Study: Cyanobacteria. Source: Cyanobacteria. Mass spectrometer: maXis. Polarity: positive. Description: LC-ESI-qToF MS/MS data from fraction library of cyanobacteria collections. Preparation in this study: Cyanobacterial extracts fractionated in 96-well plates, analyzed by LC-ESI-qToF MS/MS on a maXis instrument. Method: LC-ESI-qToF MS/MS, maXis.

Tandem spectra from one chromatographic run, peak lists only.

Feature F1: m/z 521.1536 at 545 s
243.135: 13 / 244.137: 5 / 265.047: 5 / 267.128: 6 / 287.124: 6 / 288.130: 5 / 301.178: 61 / 302.180: 17 / 307.027: 8 / 309.027: 5 / 319.187: 12 / 361.198: 18 / 365.031: 5 / 367.031: 4 / 411.048: 4 / 477.294: 7 / 518.346: 4 / 521.150: 100

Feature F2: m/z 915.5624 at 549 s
226.951: 9 / 229.115: 8 / 363.203: 11 / 369.244: 7 / 379.187: 10 / 395.227: 7 / 397.237: 7 / 411.215: 6 / 443.219: 6 / 447.242: 7 / 463.234: 8 / 479.243: 8 / 481.290: 6 / 532.312: 7 / 549.337: 10 / 630.359: 6 / 913.544: 10 / 915.561: 100

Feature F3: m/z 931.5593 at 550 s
163.078: 13 / 187.111: 11 / 226.954: 12 / 229.117: 23 / 245.113: 15 / 285.187: 11 / 287.126: 11 / 329.177: 13 / 363.192: 11 / 379.223: 11 / 393.231: 12 / 395.225: 12 / 397.237: 18 / 448.264: 12 / 466.297: 12 / 489.268: 15 / 929.522: 11 / 931.551: 100

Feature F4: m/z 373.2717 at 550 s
98.100: 8 / 121.106: 8 / 145.099: 8 / 179.176: 8 / 187.111: 7 / 188.114: 8 / 194.095: 8 / 211.161: 9 / 223.102: 10 / 245.157: 8 / 301.213: 8 / 303.228: 8 / 307.229: 8 / 328.265: 8 / 329.196: 8 / 353.255: 8 / 371.256: 45 / 373.270: 100

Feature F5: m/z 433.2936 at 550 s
94.865: 6 / 158.961: 10 / 184.983: 6 / 189.035: 6 / 223.073: 5 / 226.951: 8 / 281.174: 9 / 284.754: 6 / 317.209: 14 / 331.206: 6 / 349.272: 44 / 349.341: 6 / 350.279: 9 / 352.283: 6 / 414.328: 6 / 431.193: 13 / 431.281: 9 / 433.292: 100

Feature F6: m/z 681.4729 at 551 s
170.909: 5 / 188.147: 6 / 218.165: 6 / 230.122: 6 / 252.883: 6 / 303.270: 13 / 305.173: 5 / 337.115: 6 / 351.287: 100 / 352.292: 20 / 353.296: 7 / 373.270: 6 / 381.288: 5 / 564.373: 7 / 678.432: 6 / 678.598: 14 / 679.450: 12 / 681.464: 29

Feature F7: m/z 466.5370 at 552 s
107.967: 1 / 135.051: 3 / 187.073: 2 / 196.169: 1 / 218.060: 1 / 237.079: 1 / 268.029: 2 / 277.164: 2 / 335.272: 1 / 351.280: 2 / 357.069: 1 / 396.259: 2 / 399.275: 1 / 401.294: 3 / 429.255: 2 / 445.240: 2 / 463.229: 2 / 466.535: 100

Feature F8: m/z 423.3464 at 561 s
145.099: 6 / 147.118: 6 / 154.083: 7 / 203.183: 7 / 215.162: 7 / 237.167: 6 / 253.167: 6 / 291.197: 6 / 295.862: 8 / 310.832: 6 / 318.064: 10 / 326.302: 6 / 348.296: 7 / 399.800: 7 / 403.825: 7 / 405.783: 9 / 420.308: 6 / 423.345: 100

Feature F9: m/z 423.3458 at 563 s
135.075: 6 / 135.118: 7 / 139.998: 6 / 173.138: 7 / 198.008: 7 / 222.146: 6 / 230.200: 6 / 231.228: 8 / 233.193: 6 / 288.925: 7 / 333.276: 7 / 381.142: 7 / 396.310: 6 / 403.762: 6 / 421.220: 10 / 421.253: 8 / 421.305: 9 / 423.345: 100

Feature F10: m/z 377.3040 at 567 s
121.038: 6 / 152.081: 7 / 158.961: 6 / 162.095: 7 / 192.996: 8 / 225.152: 7 / 248.917: 6 / 251.079: 7 / 285.015: 6 / 295.260: 6 / 318.700: 6 / 320.269: 6 / 334.299: 6 / 337.263: 11 / 337.297: 6 / 374.282: 8 / 375.288: 9 / 377.302: 100

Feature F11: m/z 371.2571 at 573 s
139.074: 13 / 175.145: 11 / 183.143: 11 / 184.141: 13 / 201.145: 12 / 209.130: 11 / 256.267: 11 / 257.269: 15 / 273.162: 11 / 308.266: 11 / 330.695: 11 / 331.259: 11 / 332.261: 38 / 333.264: 11 / 348.776: 11 / 369.260: 43 / 369.323: 12 / 371.255: 100

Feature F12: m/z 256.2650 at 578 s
95.026: 5 / 97.096: 3 / 103.072: 3 / 105.062: 3 / 109.103: 4 / 123.125: 3 / 175.147: 4 / 179.024: 3 / 184.988: 4 / 208.943: 4 / 209.133: 3 / 210.136: 4 / 211.152: 3 / 214.127: 3 / 227.052: 3 / 227.992: 4 / 237.229: 4 / 256.263: 100

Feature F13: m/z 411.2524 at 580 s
109.080: 4 / 109.101: 3 / 132.090: 3 / 136.120: 3 / 165.051: 3 / 189.101: 3 / 219.210: 3 / 261.201: 3 / 267.205: 3 / 274.170: 3 / 287.190: 6 / 315.231: 7 / 329.208: 28 / 330.208: 11 / 367.036: 3 / 391.416: 4 / 401.274: 3 / 411.250: 100

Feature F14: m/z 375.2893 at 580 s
45.067: 6 / 133.098: 4 / 136.085: 5 / 145.068: 6 / 159.084: 5 / 173.101: 6 / 173.130: 7 / 206.167: 6 / 260.876: 5 / 265.189: 5 / 273.192: 4 / 312.238: 5 / 315.234: 5 / 329.241: 16 / 333.270: 4 / 346.872: 5 / 373.264: 19 / 375.287: 100

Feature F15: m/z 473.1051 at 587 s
116.054: 7 / 121.101: 3 / 128.141: 3 / 144.082: 3 / 172.115: 13 / 174.118: 4 / 199.076: 3 / 226.952: 3 / 273.887: 3 / 286.039: 3 / 288.043: 4 / 315.047: 3 / 422.179: 3 / 470.325: 3 / 471.104: 100 / 471.270: 4 / 471.316: 3 / 473.103: 59

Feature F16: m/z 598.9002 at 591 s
129.067: 12 / 133.089: 12 / 158.969: 22 / 181.102: 11 / 217.126: 15 / 265.043: 13 / 286.321: 14 / 289.106: 14 / 294.949: 11 / 353.232: 11 / 389.269: 12 / 395.724: 16 / 401.246: 11 / 494.575: 13 / 535.236: 11 / 587.406: 22 / 597.396: 36 / 598.893: 100

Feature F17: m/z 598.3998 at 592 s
119.092: 7 / 124.893: 7 / 172.116: 8 / 191.107: 8 / 205.123: 8 / 219.210: 7 / 294.211: 8 / 437.288: 7 / 459.134: 8 / 463.075: 9 / 506.213: 10 / 526.350: 7 / 535.292: 8 / 539.273: 7 / 595.428: 16 / 595.924: 8 / 596.419: 9 / 598.400: 100

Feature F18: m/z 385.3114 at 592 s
113.103: 8 / 125.060: 6 / 128.064: 8 / 131.083: 14 / 133.099: 6 / 135.122: 8 / 161.137: 8 / 171.117: 7 / 173.135: 7 / 175.116: 8 / 197.135: 7 / 201.126: 8 / 229.154: 7 / 271.170: 9 / 349.271: 6 / 362.165: 6 / 383.330: 10 / 385.309: 100

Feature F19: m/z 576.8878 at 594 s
210.118: 8 / 226.944: 9 / 227.953: 8 / 232.134: 11 / 306.897: 8 / 343.182: 8 / 365.212: 8 / 374.883: 10 / 442.866: 8 / 446.008: 10 / 466.760: 8 / 506.392: 8 / 535.355: 10 / 565.386: 8 / 574.494: 8 / 574.923: 9 / 575.348: 13 / 576.885: 100

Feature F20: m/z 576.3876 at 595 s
85.104: 10 / 119.051: 7 / 211.100: 7 / 226.947: 8 / 248.013: 8 / 301.203: 7 / 342.707: 8 / 356.144: 8 / 372.171: 7 / 436.214: 8 / 510.561: 7 / 511.366: 11 / 531.320: 8 / 566.379: 8 / 573.400: 12 / 573.453: 7 / 574.395: 11 / 576.384: 100

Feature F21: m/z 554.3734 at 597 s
124.960: 7 / 149.016: 6 / 158.961: 7 / 159.081: 8 / 166.088: 7 / 269.213: 7 / 353.246: 6 / 354.111: 6 / 417.762: 7 / 438.241: 6 / 483.334: 8 / 487.404: 6 / 538.200: 7 / 543.378: 8 / 544.897: 6 / 551.608: 7 / 551.647: 7 / 554.369: 100

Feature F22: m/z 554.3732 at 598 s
144.072: 3 / 177.106: 3 / 205.116: 3 / 268.296: 3 / 280.148: 3 / 298.692: 3 / 380.785: 4 / 417.240: 4 / 444.248: 3 / 445.289: 3 / 520.810: 5 / 543.375: 6 / 543.879: 8 / 551.344: 5 / 551.448: 5 / 551.891: 4 / 552.394: 8 / 554.371: 100

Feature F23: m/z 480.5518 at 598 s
146.989: 8 / 149.018: 6 / 154.124: 7 / 177.173: 7 / 189.136: 6 / 210.181: 20 / 212.226: 6 / 226.949: 8 / 257.269: 6 / 257.304: 6 / 259.168: 6 / 339.141: 7 / 384.792: 6 / 413.266: 6 / 437.303: 6 / 456.726: 6 / 478.546: 6 / 480.545: 100

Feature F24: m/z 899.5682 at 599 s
226.952: 6 / 229.114: 4 / 259.169: 4 / 295.130: 12 / 329.228: 4 / 363.194: 4 / 364.195: 5 / 395.177: 4 / 397.237: 5 / 431.245: 3 / 464.249: 5 / 532.313: 7 / 631.344: 4 / 835.573: 3 / 895.536: 4 / 896.538: 4 / 897.534: 7 / 899.562: 100

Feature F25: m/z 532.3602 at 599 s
173.125: 8 / 226.946: 9 / 255.132: 10 / 276.164: 10 / 290.149: 9 / 298.174: 9 / 299.220: 8 / 362.933: 8 / 395.225: 13 / 417.246: 10 / 431.323: 9 / 465.217: 15 / 515.370: 8 / 521.866: 8 / 529.367: 16 / 529.885: 10 / 530.356: 12 / 532.359: 100

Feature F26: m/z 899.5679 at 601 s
162.103: 6 / 217.126: 5 / 226.954: 4 / 233.157: 5 / 257.155: 4 / 295.126: 12 / 298.189: 5 / 329.237: 5 / 363.189: 7 / 419.220: 5 / 463.249: 4 / 493.306: 5 / 522.599: 9 / 597.348: 4 / 895.542: 8 / 896.541: 8 / 897.547: 10 / 899.565: 100

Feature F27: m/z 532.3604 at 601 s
204.092: 9 / 219.080: 11 / 226.949: 10 / 279.231: 9 / 293.147: 10 / 294.935: 9 / 329.240: 19 / 330.244: 15 / 350.015: 10 / 354.265: 12 / 362.168: 11 / 362.926: 11 / 365.802: 11 / 431.228: 9 / 458.279: 9 / 512.916: 9 / 529.885: 16 / 532.357: 100

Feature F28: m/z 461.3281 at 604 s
108.080: 4 / 149.096: 4 / 155.150: 4 / 163.011: 4 / 177.094: 5 / 226.946: 5 / 329.257: 4 / 351.289: 6 / 382.334: 4 / 417.278: 4 / 418.230: 4 / 419.291: 8 / 420.293: 7 / 423.030: 4 / 437.313: 5 / 438.311: 7 / 459.289: 8 / 461.326: 100

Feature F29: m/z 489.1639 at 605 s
138.137: 1 / 149.061: 1 / 182.940: 3 / 183.939: 1 / 184.938: 4 / 215.192: 1 / 247.206: 1 / 263.129: 1 / 269.188: 3 / 302.188: 1 / 329.208: 15 / 330.213: 4 / 331.218: 2 / 349.874: 1 / 469.362: 1 / 486.355: 2 / 487.339: 2 / 489.161: 100

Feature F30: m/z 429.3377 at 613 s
158.969: 13 / 201.127: 16 / 217.119: 17 / 226.953: 100 / 227.956: 15 / 245.232: 18 / 271.171: 14 / 283.198: 15 / 299.201: 23 / 301.216: 17 / 337.285: 28 / 338.292: 13 / 349.267: 20 / 365.285: 41 / 366.279: 22 / 383.292: 44 / 384.296: 17 / 427.302: 29

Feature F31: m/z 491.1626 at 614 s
106.072: 41 / 131.082: 45 / 172.118: 42 / 183.939: 42 / 213.798: 38 / 226.947: 66 / 357.151: 41 / 361.191: 45 / 406.279: 43 / 414.283: 43 / 453.339: 46 / 488.339: 47 / 488.830: 77 / 489.163: 100 / 489.304: 58 / 489.347: 87 / 489.427: 45 / 491.155: 75

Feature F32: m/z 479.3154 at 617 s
90.978: 1 / 143.083: 1 / 199.143: 1 / 221.162: 1 / 225.164: 1 / 226.947: 1 / 301.157: 1 / 393.122: 1 / 399.278: 1 / 406.276: 1 / 407.284: 1 / 413.262: 14 / 414.272: 3 / 441.346: 1 / 472.552: 1 / 476.919: 1 / 477.297: 3 / 479.313: 100

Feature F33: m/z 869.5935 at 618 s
189.016: 4 / 226.948: 4 / 301.141: 5 / 413.264: 65 / 414.268: 15 / 415.276: 4 / 479.311: 100 / 480.314: 22 / 480.548: 7 / 481.318: 5 / 481.550: 4 / 865.615: 2 / 867.573: 3 / 869.588: 3

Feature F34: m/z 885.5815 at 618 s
311.123: 11 / 369.246: 11 / 413.265: 32 / 414.270: 13 / 429.229: 10 / 430.244: 10 / 430.913: 33 / 447.252: 12 / 479.316: 14 / 494.560: 22 / 495.303: 100 / 496.302: 52 / 497.306: 15 / 632.421: 11 / 681.156: 11 / 882.566: 10 / 883.572: 57 / 885.576: 41

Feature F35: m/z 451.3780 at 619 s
188.983: 6 / 209.095: 6 / 226.950: 6 / 227.085: 7 / 228.229: 6 / 238.303: 5 / 302.271: 5 / 375.307: 8 / 381.290: 6 / 397.955: 6 / 413.266: 26 / 413.332: 7 / 413.372: 5 / 414.008: 6 / 414.262: 5 / 414.287: 5 / 449.338: 9 / 451.374: 100

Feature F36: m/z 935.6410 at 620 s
149.060: 6 / 212.082: 8 / 215.177: 6 / 226.767: 6 / 226.947: 13 / 320.867: 6 / 321.859: 7 / 451.293: 8 / 479.313: 100 / 480.314: 40 / 481.318: 6 / 523.595: 8 / 529.363: 6 / 641.304: 7 / 661.433: 6 / 728.790: 7 / 889.572: 6 / 933.695: 6

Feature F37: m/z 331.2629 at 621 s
107.083: 6 / 121.097: 5 / 124.007: 7 / 135.114: 6 / 144.092: 5 / 145.121: 6 / 149.094: 5 / 192.132: 8 / 193.118: 7 / 199.830: 6 / 224.141: 6 / 256.137: 5 / 263.195: 6 / 268.877: 5 / 287.235: 7 / 288.206: 5 / 329.172: 5 / 331.262: 100

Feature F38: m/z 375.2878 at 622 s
123.114: 6 / 157.102: 5 / 159.115: 4 / 183.114: 5 / 199.051: 6 / 201.129: 4 / 207.014: 4 / 279.186: 4 / 290.146: 5 / 291.194: 5 / 306.892: 4 / 320.215: 5 / 334.283: 3 / 347.272: 5 / 358.334: 5 / 373.212: 5 / 373.274: 4 / 375.287: 100

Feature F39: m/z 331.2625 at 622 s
91.052: 3 / 105.074: 2 / 107.087: 2 / 121.097: 3 / 137.095: 2 / 163.108: 2 / 166.093: 3 / 175.071: 2 / 201.126: 2 / 235.170: 3 / 241.877: 3 / 245.222: 2 / 247.866: 2 / 264.124: 2 / 273.795: 3 / 293.246: 5 / 329.241: 4 / 331.261: 100

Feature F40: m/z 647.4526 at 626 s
158.966: 10 / 226.948: 33 / 259.135: 14 / 262.164: 9 / 313.208: 11 / 333.274: 10 / 341.209: 14 / 358.213: 9 / 394.335: 9 / 415.310: 12 / 416.319: 10 / 462.359: 13 / 497.363: 10 / 613.457: 11 / 630.603: 11 / 645.488: 41 / 645.590: 12 / 647.447: 100

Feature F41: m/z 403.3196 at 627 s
107.971: 3 / 120.976: 3 / 122.061: 6 / 163.116: 3 / 168.084: 3 / 195.047: 3 / 217.167: 3 / 266.159: 3 / 284.804: 3 / 286.814: 3 / 341.290: 3 / 359.293: 3 / 361.272: 5 / 361.339: 3 / 400.337: 3 / 401.236: 6 / 401.292: 15 / 403.319: 100

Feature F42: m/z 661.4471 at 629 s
161.058: 5 / 258.160: 4 / 275.160: 5 / 309.184: 3 / 325.216: 7 / 341.208: 7 / 357.201: 3 / 409.270: 6 / 461.301: 8 / 462.299: 4 / 463.313: 3 / 491.345: 3 / 492.359: 4 / 529.366: 4 / 531.384: 3 / 629.416: 7 / 630.411: 4 / 661.444: 100

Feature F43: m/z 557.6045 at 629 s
95.084: 30 / 109.100: 60 / 111.116: 27 / 125.131: 20 / 137.130: 36 / 151.148: 25 / 165.163: 46 / 169.195: 17 / 179.175: 25 / 183.214: 17 / 197.226: 17 / 291.301: 34 / 305.321: 25 / 306.324: 23 / 333.346: 21 / 334.361: 17 / 361.383: 40 / 557.602: 100

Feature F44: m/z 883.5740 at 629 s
175.034: 13 / 226.951: 13 / 229.121: 12 / 295.134: 12 / 309.154: 11 / 313.208: 16 / 379.188: 11 / 395.179: 11 / 395.239: 12 / 421.233: 10 / 459.291: 9 / 479.247: 10 / 500.315: 9 / 533.262: 11 / 751.503: 14 / 880.540: 16 / 881.554: 32 / 883.564: 100

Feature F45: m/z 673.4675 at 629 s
159.081: 9 / 193.079: 11 / 219.180: 10 / 226.952: 11 / 245.156: 8 / 293.133: 10 / 441.332: 37 / 442.335: 14 / 442.376: 12 / 457.333: 10 / 523.377: 11 / 541.389: 15 / 542.386: 10 / 639.432: 10 / 670.440: 9 / 671.398: 18 / 671.562: 12 / 673.461: 100

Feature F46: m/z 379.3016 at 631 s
110.059: 11 / 128.056: 7 / 157.100: 9 / 159.113: 10 / 159.825: 7 / 169.100: 10 / 173.099: 12 / 185.169: 7 / 198.140: 11 / 199.148: 17 / 211.147: 11 / 213.127: 10 / 214.133: 6 / 223.152: 11 / 228.156: 7 / 235.143: 10 / 377.304: 8 / 379.301: 100

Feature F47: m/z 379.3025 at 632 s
79.061: 8 / 91.052: 7 / 95.084: 13 / 97.068: 7 / 111.066: 7 / 160.120: 7 / 173.092: 10 / 173.132: 7 / 181.105: 8 / 182.111: 7 / 199.110: 12 / 209.137: 9 / 212.122: 8 / 249.973: 9 / 303.275: 7 / 307.260: 8 / 377.304: 8 / 379.303: 100

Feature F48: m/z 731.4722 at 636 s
183.987: 12 / 184.891: 12 / 200.159: 10 / 226.955: 18 / 331.232: 18 / 361.198: 66 / 362.200: 34 / 417.262: 81 / 418.265: 20 / 419.256: 18 / 430.904: 23 / 474.337: 12 / 501.361: 11 / 522.588: 11 / 627.409: 14 / 697.446: 11 / 727.489: 12 / 731.469: 100

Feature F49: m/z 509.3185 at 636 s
102.090: 6 / 189.021: 7 / 190.908: 6 / 218.862: 6 / 226.896: 7 / 226.948: 13 / 242.298: 6 / 285.301: 6 / 286.145: 5 / 316.798: 7 / 413.281: 5 / 427.742: 5 / 476.897: 6 / 477.706: 6 / 506.576: 6 / 507.336: 7 / 507.553: 5 / 509.314: 100

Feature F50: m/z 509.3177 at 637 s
107.087: 5 / 226.950: 6 / 249.171: 3 / 256.273: 3 / 257.269: 4 / 306.892: 4 / 364.903: 3 / 371.169: 5 / 374.885: 3 / 413.264: 5 / 442.320: 3 / 471.791: 3 / 474.800: 4 / 479.783: 3 / 506.463: 4 / 507.338: 5 / 507.575: 4 / 509.314: 100

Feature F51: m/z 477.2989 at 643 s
129.076: 35 / 158.964: 32 / 213.164: 32 / 270.319: 39 / 372.294: 31 / 384.314: 35 / 409.316: 34 / 415.358: 28 / 445.362: 35 / 456.762: 39 / 474.112: 34 / 474.315: 35 / 475.100: 28 / 475.153: 30 / 475.231: 35 / 475.336: 89 / 475.669: 44 / 477.296: 100

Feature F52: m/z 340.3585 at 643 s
88.078: 5 / 97.066: 9 / 284.305: 6 / 309.172: 5 / 338.274: 10 / 338.344: 7 / 340.356: 100

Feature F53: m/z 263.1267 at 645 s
105.955: 5 / 110.059: 4 / 204.154: 5 / 209.268: 4 / 219.139: 5 / 220.822: 6 / 243.893: 4 / 247.136: 5 / 252.867: 5 / 258.276: 5 / 259.102: 5 / 261.024: 4 / 261.104: 7 / 261.133: 40 / 263.126: 100

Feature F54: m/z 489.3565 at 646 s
135.117: 2 / 211.042: 2 / 212.114: 2 / 225.083: 2 / 241.803: 2 / 316.749: 2 / 338.853: 2 / 352.800: 2 / 352.899: 2 / 353.797: 2 / 401.473: 2 / 415.804: 2 / 478.451: 2 / 486.500: 4 / 487.369: 3 / 487.381: 5 / 487.507: 4 / 489.355: 100

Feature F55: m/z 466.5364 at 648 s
117.070: 2 / 122.056: 2 / 174.150: 5 / 212.235: 2 / 214.248: 3 / 215.273: 3 / 216.261: 3 / 226.947: 3 / 228.100: 2 / 242.278: 3 / 389.302: 3 / 400.815: 2 / 419.313: 2 / 463.304: 2 / 464.347: 2 / 464.549: 2 / 464.759: 2 / 466.534: 100

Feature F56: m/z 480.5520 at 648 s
124.076: 4 / 125.093: 4 / 156.103: 4 / 170.118: 6 / 197.859: 4 / 198.112: 45 / 199.114: 8 / 270.305: 4 / 383.295: 4 / 397.340: 4 / 405.046: 4 / 413.263: 4 / 422.466: 4 / 441.297: 50 / 442.296: 13 / 443.294: 5 / 478.164: 4 / 480.549: 100

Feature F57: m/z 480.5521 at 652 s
96.079: 7 / 124.075: 7 / 170.118: 4 / 173.135: 5 / 184.098: 6 / 189.051: 3 / 198.113: 28 / 199.116: 11 / 242.261: 4 / 280.981: 4 / 309.960: 4 / 338.179: 4 / 394.426: 3 / 441.300: 32 / 442.302: 22 / 459.309: 5 / 477.310: 5 / 480.550: 100

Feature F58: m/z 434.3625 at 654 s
179.104: 4 / 184.885: 5 / 185.891: 5 / 227.954: 4 / 301.180: 6 / 315.192: 4 / 318.870: 5 / 320.862: 7 / 326.834: 5 / 365.155: 6 / 378.781: 5 / 402.028: 5 / 415.305: 5 / 431.261: 4 / 431.342: 5 / 432.274: 4 / 432.361: 4 / 434.360: 100

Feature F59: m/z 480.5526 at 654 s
124.118: 5 / 126.077: 5 / 158.958: 4 / 170.120: 6 / 198.113: 16 / 206.043: 6 / 216.929: 5 / 233.202: 4 / 253.881: 4 / 413.267: 4 / 437.396: 4 / 441.299: 56 / 442.299: 20 / 477.308: 11 / 477.458: 4 / 478.310: 6 / 478.518: 5 / 480.549: 100

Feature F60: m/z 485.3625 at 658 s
151.147: 3 / 164.073: 3 / 180.098: 5 / 216.921: 5 / 226.949: 4 / 305.198: 3 / 441.297: 23 / 442.300: 13 / 443.301: 5 / 444.386: 4 / 445.371: 5 / 481.558: 6 / 482.331: 15 / 482.541: 6 / 483.337: 10 / 483.419: 4 / 483.561: 5 / 485.358: 100
